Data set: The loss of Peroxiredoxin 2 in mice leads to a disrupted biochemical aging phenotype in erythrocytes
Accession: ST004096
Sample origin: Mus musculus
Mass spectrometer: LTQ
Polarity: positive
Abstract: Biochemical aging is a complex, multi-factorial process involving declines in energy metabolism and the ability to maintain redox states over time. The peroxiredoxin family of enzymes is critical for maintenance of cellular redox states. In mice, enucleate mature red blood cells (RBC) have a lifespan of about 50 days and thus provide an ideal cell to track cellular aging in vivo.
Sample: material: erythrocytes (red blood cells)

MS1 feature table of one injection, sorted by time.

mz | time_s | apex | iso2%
383.3 | 275 | 1.1e4 | -
434.9 | 275 | 1.0e4 | -
208.1 | 275 | 4.8e4 | -
490.1 | 275 | 1.9e4 | -
282.2 | 275 | 1.4e4 | -
456.9 | 275 | 1.0e4 | -
388.1 | 276 | 6.2e4 | -
373.2 | 276 | 3.1e4 | -
393.1 | 276 | 2.2e4 | -
371.1 | 276 | 1.4e4 | -
444.1 | 276 | 1.2e4 | -
467.2 | 276 | 1.1e4 | -
369.8 | 276 | 1.1e4 | -
436.1 | 276 | 1.0e4 | -
411.9 | 276 | 3.2e4 | -
372.2 | 276 | 2.2e4 | -
326.4 | 276 | 1.8e4 | -
374.2 | 276 | 1.7e4 | -
375.2 | 276 | 1.6e4 | -
466.2 | 276 | 1.3e4 | -
379.4 | 276 | 9.4e3 | -
409.8 | 276 | 2.0e4 | -
465.4 | 276 | 1.4e4 | -
407.3 | 276 | 1.3e4 | -
284.1 | 277 | 2.8e4 | -
337.2 | 277 | 7.4e4 | -
316.2 | 277 | 4.4e4 | -
643.1 | 277 | 1.9e4 | -
312.2 | 277 | 1.6e4 | -
361.3 | 277 | 1.4e4 | -
340.3 | 277 | 1.3e4 | -
398.1 | 277 | 1.3e4 | -
269.2 | 278 | 6.9e4 | -
270.2 | 278 | 3.1e4 | -
317.1 | 278 | 2.5e4 | -
345.1 | 278 | 1.8e4 | -
399.1 | 278 | 1.8e4 | -
644.9 | 278 | 1.8e4 | -
422.2 | 278 | 1.6e4 | -
126.2 | 278 | 1.2e4 | -
430.2 | 278 | 9.7e3 | -
313.1 | 278 | 5.6e4 | -
261.1 | 278 | 3.2e4 | -
338.1 | 278 | 3.2e4 | -
812.0 | 278 | 2.8e4 | -
431.3 | 278 | 2.6e4 | -
416.1 | 278 | 2.2e4 | -
319.2 | 278 | 1.6e4 | -
322.2 | 278 | 1.5e4 | -
408.2 | 278 | 1.5e4 | -
415.3 | 278 | 1.4e4 | -
475.6 | 278 | 1.4e4 | -
402.1 | 278 | 1.4e4 | -
140.2 | 278 | 1.4e4 | -
368.1 | 278 | 1.3e4 | -
358.1 | 278 | 1.3e4 | -
808.1 | 278 | 1.3e4 | -
347.2 | 278 | 1.3e4 | -
806.1 | 278 | 1.3e4 | -
423.1 | 278 | 1.2e4 | -
311.1 | 278 | 1.2e4 | -
519.2 | 278 | 1.2e4 | -
495.1 | 278 | 1.2e4 | -
433.1 | 278 | 1.1e4 | -
428.1 | 278 | 1.1e4 | -
632.1 | 278 | 1.1e4 | -
496.0 | 278 | 1.0e4 | -
207.0 | 278 | 4.3e4 | -
404.0 | 278 | 1.5e4 | -
352.1 | 279 | 1.8e4 | -
476.4 | 279 | 1.0e4 | -
295.4 | 279 | 2.8e4 | -
522.8 | 280 | 1.2e4 | -
807.0 | 280 | 1.1e4 | -
357.2 | 280 | 1.1e4 | -
240.0 | 280 | 3.1e4 | -
241.1 | 281 | 4.3e4 | -
281.8 | 281 | 4.0e4 | -
222.2 | 281 | 3.0e4 | -
411.5 | 282 | 3.9e4 | -
131.2 | 282 | 2.1e4 | -
316.2 | 282 | 2.0e4 | -
528.2 | 282 | 1.0e4 | -
129.1 | 282 | 5.7e4 | -
160.2 | 282 | 2.5e4 | -
344.1 | 282 | 1.9e4 | -
363.2 | 282 | 9.7e3 | -
411.9 | 283 | 2.6e4 | -
367.1 | 283 | 1.1e4 | -
342.3 | 283 | 1.1e4 | -
133.1 | 283 | 2.8e4 | -
445.3 | 284 | 4.9e4 | -
423.0 | 284 | 1.2e4 | -
548.2 | 284 | 1.1e4 | -
660.2 | 284 | 9.9e3 | -
621.4 | 284 | 1.2e4 | -
466.9 | 285 | 2.1e4 | -
411.5 | 285 | 4.8e4 | -
811.0 | 285 | 4.8e4 | 24
807.0 | 285 | 3.4e4 | -
620.3 | 285 | 1.7e4 | -
594.1 | 285 | 1.4e4 | -
505.4 | 285 | 1.4e4 | -
809.1 | 285 | 1.3e4 | -
523.9 | 285 | 1.2e4 | -
611.1 | 285 | 1.2e4 | -
432.7 | 285 | 1.1e4 | -
379.1 | 285 | 1.0e4 | -
533.4 | 286 | 2.9e4 | -
398.1 | 286 | 1.2e4 | -
528.2 | 286 | 5.2e4 | -
412.4 | 286 | 2.1e4 | -
665.9 | 286 | 9.4e3 | -
188.0 | 287 | 7.3e4 | -
307.1 | 287 | 5.6e4 | -
315.1 | 287 | 4.7e4 | -
265.2 | 287 | 1.9e4 | -
572.3 | 287 | 2.4e4 | -
260.0 | 287 | 2.1e4 | -
577.4 | 287 | 1.5e4 | -
565.4 | 287 | 1.0e4 | -
409.4 | 288 | 1.9e4 | -
407.6 | 288 | 1.3e4 | -
522.9 | 288 | 1.3e4 | -
364.3 | 288 | 1.2e4 | -
664.6 | 288 | 1.1e4 | -
272.1 | 288 | 5.9e4 | -
266.2 | 288 | 3.6e4 | -
578.8 | 288 | 1.8e4 | -
370.2 | 288 | 1.6e4 | -
379.6 | 288 | 9.8e3 | -
711.9 | 288 | 9.6e3 | -
564.2 | 288 | 9.5e3 | -
224.0 | 289 | 7.0e4 | -
255.3 | 289 | 4.3e4 | -
586.3 | 289 | 1.5e4 | -
590.4 | 289 | 1.5e4 | -
846.4 | 289 | 1.3e4 | -
637.1 | 289 | 1.1e4 | -
377.4 | 289 | 9.5e3 | -
645.1 | 289 | 4.4e4 | -
683.9 | 289 | 4.2e4 | -
593.7 | 289 | 2.1e4 | -
571.5 | 289 | 1.9e4 | -
643.0 | 289 | 2.4e4 | -
641.9 | 289 | 2.1e4 | -
639.4 | 289 | 1.5e4 | -
723.3 | 289 | 9.4e3 | -
300.2 | 290 | 4.5e4 | -
608.5 | 290 | 1.7e4 | -
656.6 | 290 | 9.4e3 | -
282.2 | 290 | 3.8e4 | -
390.4 | 290 | 1.6e4 | -
623.9 | 290 | 1.3e4 | -
612.4 | 290 | 1.0e4 | -
442.2 | 291 | 1.9e4 | -
695.0 | 291 | 1.2e4 | -
526.1 | 291 | 2.5e4 | -
296.0 | 291 | 2.3e4 | -
394.4 | 291 | 6.4e4 | -
249.1 | 291 | 2.2e4 | -
493.2 | 291 | 1.2e4 | -
295.5 | 292 | 2.8e4 | -
433.2 | 292 | 1.7e4 | -
523.4 | 292 | 1.5e4 | -
501.3 | 292 | 1.4e4 | -
582.1 | 292 | 1.4e4 | -
594.3 | 292 | 1.3e4 | -
589.8 | 292 | 1.3e4 | -
826.6 | 292 | 1.1e4 | -
689.8 | 292 | 1.0e4 | -
511.3 | 292 | 9.8e3 | -
454.0 | 292 | 5.8e4 | -
412.2 | 292 | 2.2e4 | -
456.2 | 292 | 1.6e4 | -
318.2 | 292 | 1.6e4 | -
613.1 | 292 | 1.4e4 | -
340.9 | 292 | 9.6e3 | -
177.0 | 293 | 4.5e4 | -
498.2 | 293 | 3.4e4 | -
156.2 | 293 | 1.0e4 | -
562.2 | 293 | 2.5e4 | -
560.3 | 293 | 1.3e4 | -
193.1 | 294 | 2.8e4 | -
407.2 | 294 | 1.6e4 | -
726.4 | 294 | 1.1e4 | -
461.3 | 294 | 1.5e4 | -
404.0 | 294 | 5.4e4 | -
343.2 | 294 | 5.0e4 | -
807.8 | 294 | 4.2e4 | -
409.2 | 294 | 3.8e4 | -
445.3 | 294 | 3.7e4 | -
805.1 | 294 | 3.6e4 | -
459.3 | 294 | 3.2e4 | -
489.3 | 294 | 2.9e4 | -
455.1 | 294 | 2.6e4 | -
285.2 | 294 | 2.6e4 | -
428.1 | 294 | 2.5e4 | -
433.3 | 294 | 2.5e4 | -
622.6 | 294 | 2.4e4 | -
